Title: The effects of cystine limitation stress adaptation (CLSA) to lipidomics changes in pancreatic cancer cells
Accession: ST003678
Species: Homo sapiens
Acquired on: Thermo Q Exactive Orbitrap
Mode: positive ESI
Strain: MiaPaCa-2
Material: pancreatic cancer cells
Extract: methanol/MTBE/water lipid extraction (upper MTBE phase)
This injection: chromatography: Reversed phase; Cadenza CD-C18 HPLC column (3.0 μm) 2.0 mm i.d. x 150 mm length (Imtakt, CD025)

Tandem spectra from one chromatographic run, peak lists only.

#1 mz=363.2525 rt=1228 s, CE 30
57.071 / 10000
149.023 / 7847

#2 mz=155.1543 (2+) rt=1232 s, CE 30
57.071 / 509
58.066 / 1478
67.055 / 255
71.086 / 2683
72.081 / 185
81.070 / 289
86.097 / 234
95.086 / 332
97.065 / 110
97.254 / 112
97.258 / 142
98.097 / 291
109.065 / 236
109.102 / 522
111.044 / 142
127.075 / 119
137.096 / 153
155.154 / 10000

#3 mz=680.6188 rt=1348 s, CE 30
60.082 / 10000
102.128 / 547

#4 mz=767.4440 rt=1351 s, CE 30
60.082 / 10000

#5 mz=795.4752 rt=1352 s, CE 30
71.086 / 973
88.113 / 10000

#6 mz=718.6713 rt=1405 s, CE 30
71.086 / 770
88.113 / 10000
184.074 / 1560

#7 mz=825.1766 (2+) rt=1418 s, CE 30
125.000 / 405
146.982 / 417
184.073 / 10000
652.601 / 2830
653.604 / 1128
776.593 / 1255
777.596 / 645

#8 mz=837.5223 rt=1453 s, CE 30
85.102 / 1737
102.128 / 10000

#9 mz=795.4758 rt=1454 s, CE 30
60.082 / 10000
184.073 / 406

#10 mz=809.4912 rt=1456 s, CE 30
57.071 / 582
74.097 / 10000

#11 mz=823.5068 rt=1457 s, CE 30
71.086 / 1047
88.113 / 10000
184.073 / 1674

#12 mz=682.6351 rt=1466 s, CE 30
60.082 / 10000
102.128 / 2031

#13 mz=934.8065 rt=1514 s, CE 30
85.102 / 1604
88.113 / 405
102.128 / 10000

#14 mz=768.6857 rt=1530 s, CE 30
71.086 / 417
88.113 / 10000
184.073 / 424

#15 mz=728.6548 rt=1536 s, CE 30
85.102 / 1169
102.128 / 10000

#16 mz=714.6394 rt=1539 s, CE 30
71.086 / 518
88.113 / 10000

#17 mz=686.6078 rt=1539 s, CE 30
59.061 / 751
60.082 / 10000
102.128 / 489

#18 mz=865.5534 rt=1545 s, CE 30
85.102 / 1777
102.128 / 10000

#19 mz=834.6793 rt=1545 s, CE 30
102.128 / 168
184.074 / 76
654.617 / 84
672.627 / 83
834.679 / 10000

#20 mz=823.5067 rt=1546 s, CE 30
59.061 / 546
60.082 / 10000

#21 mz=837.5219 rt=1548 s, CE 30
74.097 / 10000

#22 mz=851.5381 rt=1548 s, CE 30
71.086 / 956
88.113 / 10000

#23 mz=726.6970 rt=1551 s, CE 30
85.102 / 1521
102.128 / 10000

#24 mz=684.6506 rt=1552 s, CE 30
60.082 / 10000

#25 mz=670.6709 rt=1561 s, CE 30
71.086 / 809
88.113 / 10000

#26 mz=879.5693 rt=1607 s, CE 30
71.086 / 895
88.113 / 10000

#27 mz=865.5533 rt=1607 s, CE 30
74.097 / 10000

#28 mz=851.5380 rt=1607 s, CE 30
60.082 / 10000

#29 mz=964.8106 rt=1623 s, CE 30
85.102 / 1379
88.113 / 526
102.128 / 10000

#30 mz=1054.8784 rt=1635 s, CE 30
85.102 / 1703
102.128 / 10000

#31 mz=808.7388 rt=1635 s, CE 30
59.061 / 699
60.082 / 10000
102.128 / 412

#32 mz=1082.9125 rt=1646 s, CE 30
85.102 / 1516
102.128 / 10000

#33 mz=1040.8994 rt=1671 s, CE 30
85.102 / 1394
102.128 / 10000

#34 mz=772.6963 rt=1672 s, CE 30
85.102 / 1415
102.128 / 10000

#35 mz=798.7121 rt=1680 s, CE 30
85.102 / 1525
102.128 / 10000

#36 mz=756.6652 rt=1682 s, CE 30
59.061 / 577
60.082 / 10000

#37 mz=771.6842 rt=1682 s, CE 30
57.071 / 518
74.097 / 10000
75.100 / 752

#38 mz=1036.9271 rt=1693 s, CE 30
85.102 / 1449
102.128 / 10000

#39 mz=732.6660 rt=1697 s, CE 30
59.061 / 408
60.082 / 10000
184.073 / 433

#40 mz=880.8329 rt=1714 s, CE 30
74.097 / 10000

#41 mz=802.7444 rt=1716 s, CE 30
85.102 / 1530
102.128 / 10000

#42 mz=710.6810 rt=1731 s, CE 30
59.061 / 544
60.082 / 10000

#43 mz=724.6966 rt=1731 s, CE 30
57.071 / 425
74.097 / 10000

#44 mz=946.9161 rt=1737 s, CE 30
85.102 / 1067
102.128 / 10000

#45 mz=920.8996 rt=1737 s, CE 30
85.102 / 1185
102.128 / 10000

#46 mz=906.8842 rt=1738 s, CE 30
88.113 / 10000

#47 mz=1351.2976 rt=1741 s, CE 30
97.255 / 452
102.128 / 10000
103.132 / 743

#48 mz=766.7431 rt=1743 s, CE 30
85.102 / 1232
102.128 / 10000

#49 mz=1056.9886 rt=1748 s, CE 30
85.102 / 1412
102.128 / 10000

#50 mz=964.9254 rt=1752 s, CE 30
85.102 / 1276
102.128 / 10000

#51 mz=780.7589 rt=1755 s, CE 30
85.102 / 1340
102.128 / 10000

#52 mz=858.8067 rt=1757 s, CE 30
85.102 / 1534
102.128 / 10000

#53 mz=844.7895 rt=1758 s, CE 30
71.086 / 583
88.113 / 10000

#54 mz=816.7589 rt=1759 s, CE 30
59.061 / 676
60.082 / 10000

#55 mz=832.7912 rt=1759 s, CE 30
74.097 / 938
85.102 / 1479
102.128 / 10000

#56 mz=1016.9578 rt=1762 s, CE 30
74.097 / 10000
102.128 / 433

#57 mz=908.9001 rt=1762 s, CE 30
88.113 / 10000

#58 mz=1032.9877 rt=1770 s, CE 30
74.097 / 551
85.102 / 953
102.128 / 10000

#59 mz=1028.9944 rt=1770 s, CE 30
85.102 / 851
102.128 / 10000

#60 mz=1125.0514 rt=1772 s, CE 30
85.102 / 1069
102.128 / 10000

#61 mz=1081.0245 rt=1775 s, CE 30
85.102 / 899
102.128 / 10000

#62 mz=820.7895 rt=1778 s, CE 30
60.082 / 1179
71.086 / 455
88.113 / 10000

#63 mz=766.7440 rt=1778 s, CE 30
59.061 / 648
60.082 / 10000
102.128 / 569
